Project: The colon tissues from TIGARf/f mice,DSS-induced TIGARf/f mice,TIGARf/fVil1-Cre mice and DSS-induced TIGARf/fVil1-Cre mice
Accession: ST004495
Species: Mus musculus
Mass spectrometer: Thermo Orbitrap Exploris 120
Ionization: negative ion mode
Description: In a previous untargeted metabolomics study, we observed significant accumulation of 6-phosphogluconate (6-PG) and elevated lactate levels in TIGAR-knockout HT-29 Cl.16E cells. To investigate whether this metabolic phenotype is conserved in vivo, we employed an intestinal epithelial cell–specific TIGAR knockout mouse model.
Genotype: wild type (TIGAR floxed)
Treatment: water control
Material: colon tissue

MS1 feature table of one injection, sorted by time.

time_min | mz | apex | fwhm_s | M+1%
3.91 | 99.009 | 2.4e5 | 1 | -
3.91 | 392.120 | 1.8e5 | 3 | 21
3.91 | 470.324 | 1.4e5 | 3 | -
3.91 | 467.301 | 3.5e5 | 3 | 25
3.91 | 211.929 | 2.4e5 | 3 | -
3.91 | 639.325 | 1.7e5 | 3 | -
3.91 | 652.324 | 1.6e5 | 3 | 43
3.91 | 504.309 | 1.4e5 | 3 | 34
3.91 | 112.923 | 1.3e5 | 87 | -
3.91 | 582.342 | 1.2e5 | 3 | -
3.92 | 498.355 | 2.3e5 | 3 | 34
3.92 | 1049.679 | 1.9e5 | 2 | -
3.92 | 191.020 | 1.4e5 | 3 | -
3.92 | 418.096 | 2.8e5 | 3 | 18
3.92 | 566.383 | 2.7e5 | 3 | 33
3.92 | 238.948 | 2.5e5 | 3 | -
3.92 | 425.123 | 2.4e5 | 3 | -
3.92 | 612.305 | 2.2e5 | 3 | 35
3.93 | 712.335 | 4.1e5 | 3 | 31
3.93 | 718.352 | 1.8e5 | 3 | 35
3.93 | 794.338 | 1.2e5 | 3 | 31
3.93 | 524.278 | 2.1e5 | 2 | 34
3.94 | 552.331 | 8.9e5 | 3 | 30
3.94 | 500.278 | 6.1e5 | 3 | 30
3.94 | 513.311 | 3.9e5 | 2 | 26
3.94 | 194.878 | 1.5e5 | 42 | -
3.95 | 216.880 | 4.8e5 | 16 | -
3.95 | 460.283 | 1.2e5 | 3 | -
3.95 | 245.895 | 8.2e5 | 15 | -
3.95 | 209.949 | 9.1e5 | 15 | -
3.95 | 540.367 | 5.1e5 | 3 | 29
3.95 | 211.947 | 1.3e5 | 14 | -
3.96 | 478.294 | 4.9e5 | 3 | 25
3.97 | 209.046 | 3.0e5 | 2 | 13
3.97 | 119.947 | 2.9e5 | 2 | -
3.98 | 216.781 | 3.9e5 | 36 | -
3.98 | 244.897 | 1.5e5 | 16 | -
3.98 | 214.783 | 4.0e5 | 36 | -
3.99 | 526.315 | 9.1e5 | 3 | 28
4.00 | 452.278 | 3.3e5 | 3 | 24
4.00 | 834.529 | 2.5e5 | 2 | 53
4.00 | 218.778 | 1.9e5 | 36 | -
4.00 | 210.950 | 1.3e5 | 13 | -
4.00 | 909.550 | 1.3e5 | 2 | 55
4.01 | 524.278 | 4.4e5 | 3 | 34
4.01 | 810.529 | 2.0e5 | 3 | 53
4.01 | 191.858 | 1.3e5 | 22 | -
4.01 | 504.310 | 1.3e5 | 3 | 37
4.02 | 883.534 | 5.3e5 | 2 | 47
4.02 | 116.929 | 2.9e5 | 8 | -
4.02 | 218.877 | 2.8e5 | 16 | -
4.03 | 122.976 | 5.5e5 | 11 | -
4.03 | 170.843 | 1.2e5 | 5 | -
4.03 | 120.032 | 3.8e5 | 7 | -
4.03 | 881.518 | 1.9e5 | 3 | 58
4.03 | 154.051 | 1.2e5 | 10 | -
4.04 | 370.069 | 3.7e5 | 2 | 47
4.04 | 502.295 | 2.0e5 | 3 | 33
4.04 | 212.786 | 1.9e5 | 36 | -
4.04 | 741.146 | 1.9e5 | 3 | 41
4.04 | 887.563 | 8.9e5 | 3 | 47
4.04 | 304.104 | 7.8e5 | 7 | 15
4.04 | 286.093 | 6.7e5 | 7 | 15
4.04 | 116.929 | 3.3e5 | 2 | -
4.04 | 418.096 | 1.9e5 | 6 | 22
4.04 | 119.947 | 3.1e5 | 4 | -
4.04 | 226.072 | 1.4e5 | 8 | -
4.05 | 759.517 | 1.3e5 | 2 | 61
4.06 | 859.533 | 8.5e5 | 2 | 50
4.06 | 861.548 | 4.9e5 | 2 | 45
4.06 | 466.330 | 1.6e5 | 2 | 27
4.06 | 466.294 | 1.6e5 | 2 | 31
4.06 | 170.842 | 1.2e5 | 2 | -
4.07 | 116.929 | 3.0e5 | 4 | -
4.07 | 119.947 | 3.0e5 | 2 | -
4.07 | 192.881 | 1.2e5 | 43 | -
4.07 | 476.278 | 2.9e5 | 2 | 25
4.07 | 863.563 | 2.3e5 | 2 | 39
4.07 | 788.545 | 2.0e5 | 4 | 50
4.08 | 120.032 | 3.8e5 | 8 | -
4.08 | 170.843 | 1.1e5 | 4 | -
4.08 | 464.314 | 3.3e5 | 3 | 28
4.08 | 598.373 | 1.9e5 | 2 | 36
4.09 | 833.519 | 4.2e5 | 2 | 45
4.09 | 835.533 | 4.2e5 | 3 | 45
4.11 | 119.947 | 3.4e5 | 2 | -
4.11 | 450.262 | 3.8e5 | 3 | 28
4.11 | 807.502 | 1.6e5 | 2 | 45
4.12 | 438.299 | 5.0e5 | 2 | 24
4.12 | 369.228 | 4.4e5 | 2 | 24
4.13 | 939.642 | 7.6e5 | 3 | 52
4.13 | 963.686 | 6.0e5 | 3 | 58
4.13 | 966.659 | 5.3e5 | 3 | 54
4.13 | 119.947 | 3.4e5 | 1 | -
4.13 | 117.056 | 2.7e5 | 2 | -
4.15 | 570.341 | 2.5e5 | 2 | 25
4.15 | 71.014 | 2.3e5 | 1 | -
4.19 | 170.842 | 1.2e5 | 5 | -
4.20 | 167.046 | 3.0e5 | 2 | 7
4.21 | 407.280 | 4.5e5 | 3 | 27
